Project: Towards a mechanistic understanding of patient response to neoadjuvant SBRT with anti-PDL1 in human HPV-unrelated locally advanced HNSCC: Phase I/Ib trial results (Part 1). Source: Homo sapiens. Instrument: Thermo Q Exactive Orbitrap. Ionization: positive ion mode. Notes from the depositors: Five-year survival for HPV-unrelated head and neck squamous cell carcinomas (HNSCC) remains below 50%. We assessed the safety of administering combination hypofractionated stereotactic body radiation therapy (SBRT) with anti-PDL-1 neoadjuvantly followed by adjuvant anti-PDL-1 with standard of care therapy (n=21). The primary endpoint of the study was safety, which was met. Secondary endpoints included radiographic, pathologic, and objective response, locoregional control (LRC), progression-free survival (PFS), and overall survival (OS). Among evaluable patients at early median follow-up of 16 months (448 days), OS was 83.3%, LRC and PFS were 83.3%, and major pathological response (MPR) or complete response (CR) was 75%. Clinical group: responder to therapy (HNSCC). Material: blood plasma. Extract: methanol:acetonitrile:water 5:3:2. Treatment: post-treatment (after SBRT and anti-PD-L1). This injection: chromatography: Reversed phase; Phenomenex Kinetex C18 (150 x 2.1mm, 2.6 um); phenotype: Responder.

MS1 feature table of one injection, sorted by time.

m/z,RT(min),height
659.286,2.54,1.6e4
137.065,2.54,7.3e3
637.305,2.54,3.5e4
360.362,2.54,9.7e3
123.069,2.54,7.5e3
112.064,2.55,8.6e4
162.066,2.55,1.1e4
669.174,2.55,1.1e4
82.042,2.55,1.0e4
150.077,2.55,9.9e3
207.033,2.55,9.9e3
85.053,2.55,9.8e3
158.056,2.55,9.7e3
140.127,2.55,8.6e3
178.097,2.55,8.6e3
343.295,2.56,6.1e4
103.087,2.56,1.1e4
115.070,2.56,9.2e3
125.035,2.56,7.7e3
227.104,2.56,1.0e4
106.040,2.56,8.7e3
125.084,2.56,7.8e3
154.134,2.56,6.7e3
118.050,2.57,1.8e5
113.060,2.57,5.7e4
85.048,2.57,1.5e4
179.056,2.57,7.8e3
141.015,2.57,7.2e3
123.056,2.58,1.6e5
143.034,2.58,4.9e4
611.167,2.58,1.3e4
134.045,2.58,1.1e4
101.048,2.58,9.4e3
130.098,2.58,8.4e3
72.058,2.58,7.9e3
142.082,2.58,7.6e3
675.676,2.59,1.1e5
428.373,2.59,3.8e4
321.315,2.59,2.7e4
240.232,2.59,1.5e4
312.326,2.59,1.5e4
380.337,2.59,1.2e4
595.135,2.59,1.2e4
161.078,2.59,1.1e4
99.045,2.59,1.1e4
226.216,2.59,1.1e4
769.556,2.59,8.7e3
178.081,2.59,8.1e3
114.043,2.59,8.0e3
754.535,2.59,7.8e3
139.123,2.59,7.7e3
87.045,2.59,7.5e3
96.922,2.60,1.4e4
497.343,2.60,1.3e4
100.113,2.60,1.0e4
142.123,2.60,7.4e3
322.078,2.60,1.2e4
224.067,2.60,1.0e4
360.324,2.61,2.1e4
194.140,2.61,1.3e4
374.098,2.61,1.3e4
344.299,2.61,1.1e4
341.352,2.61,1.1e4
254.248,2.61,1.1e4
281.052,2.61,1.1e4
119.054,2.61,9.3e3
776.606,2.61,9.0e3
793.558,2.61,7.5e3
840.523,2.62,1.5e4
512.415,2.62,1.4e4
204.124,2.62,1.1e4
282.279,2.62,7.8e3
221.103,2.62,6.5e3
424.363,2.62,1.3e4
468.389,2.62,1.3e4
170.081,2.62,1.1e4
269.211,2.62,1.1e4
241.074,2.62,1.0e4
811.599,2.62,1.0e4
127.062,2.62,9.7e3
162.077,2.62,8.7e3
85.062,2.62,8.6e3
216.124,2.62,6.3e3
180.113,2.64,7.5e3
230.103,2.64,7.4e3
164.070,2.65,7.8e3
121.975,2.66,1.4e4
121.051,2.66,7.9e3
87.045,2.66,7.3e3
595.156,2.67,1.0e4
170.096,2.67,9.5e3
158.964,2.67,9.4e3
798.539,2.68,1.8e4
523.358,2.68,1.7e4
797.586,2.68,1.5e4
771.571,2.68,1.4e4
268.263,2.68,1.3e4
129.139,2.68,1.1e4
832.581,2.68,1.0e4
629.195,2.68,9.8e3
100.027,2.68,9.5e3
736.575,2.68,8.3e3
497.343,2.68,1.2e4
281.165,2.69,1.3e4
192.124,2.69,1.3e4
829.553,2.69,1.1e4
702.562,2.69,1.0e4
834.598,2.69,9.9e3
783.067,2.69,9.2e3
118.123,2.69,6.7e3
146.118,2.70,3.6e4
570.457,2.70,1.2e4
394.352,2.72,1.6e4
482.405,2.72,1.4e4
438.378,2.72,1.4e4
526.431,2.72,1.2e4
669.174,2.72,7.8e3
247.096,2.73,1.4e4
559.131,2.73,9.9e3
538.150,2.73,9.1e3
554.176,2.73,7.4e4
99.044,2.73,1.0e4
129.102,2.73,7.9e3
109.102,2.73,7.7e3
794.565,2.74,9.5e3
139.123,2.74,9.2e3
114.079,2.74,7.7e3
355.282,2.74,7.1e3
83.487,2.75,2.0e4
281.247,2.75,1.5e4
164.093,2.75,1.1e4
70.030,2.75,9.3e3
87.081,2.75,7.8e3
71.025,2.75,7.2e3
154.093,2.75,6.7e3
82.638,2.75,2.1e4
257.114,2.75,1.3e4
269.211,2.75,1.2e4
230.103,2.75,1.1e4
181.026,2.75,1.1e4
110.080,2.75,9.9e3
85.053,2.75,9.5e3
124.076,2.75,9.5e3
115.076,2.76,1.1e4
754.534,2.76,1.1e4
145.986,2.76,9.4e3
143.045,2.76,9.2e3
783.067,2.76,8.7e3
175.071,2.76,7.9e3
169.145,2.76,7.8e3
197.067,2.76,7.1e3
158.081,2.77,1.4e4
100.027,2.77,1.0e4
108.081,2.77,2.3e4
480.308,2.77,1.7e4
795.572,2.77,1.4e4
150.128,2.77,1.1e4
106.040,2.78,1.1e4
160.080,2.79,1.3e4
114.043,2.79,1.2e4
224.067,2.80,1.0e4
269.226,2.80,9.7e4
497.343,2.80,1.0e4
83.487,2.81,1.7e4
109.102,2.81,1.1e4
518.322,2.81,9.2e3
769.556,2.81,8.6e3
828.550,2.82,2.0e4
546.354,2.82,1.4e4
797.585,2.82,1.3e4
130.098,2.82,1.1e4
831.567,2.82,8.5e3
391.284,2.82,1.3e4
86.072,2.82,1.2e4
322.078,2.82,1.1e4
297.242,2.82,1.0e4
148.074,2.82,9.7e3
144.982,2.84,2.0e5
94.066,2.84,1.5e4
112.896,2.84,1.4e4
227.154,2.84,1.2e4
115.070,2.84,8.5e3
156.066,2.85,1.2e4
179.056,2.85,1.1e4
125.035,2.85,1.1e4
115.076,2.85,1.0e4
70.041,2.85,8.8e3
170.096,2.85,8.7e3
113.060,2.86,5.2e4
132.066,2.86,1.4e4
103.087,2.86,1.3e4
86.085,2.86,1.2e4
178.097,2.86,1.2e4
127.106,2.86,1.1e4
269.107,2.86,9.3e3
72.058,2.86,7.5e3
224.067,2.86,1.2e4
123.069,2.86,1.1e4
465.128,2.86,1.0e4
107.048,2.86,9.3e3
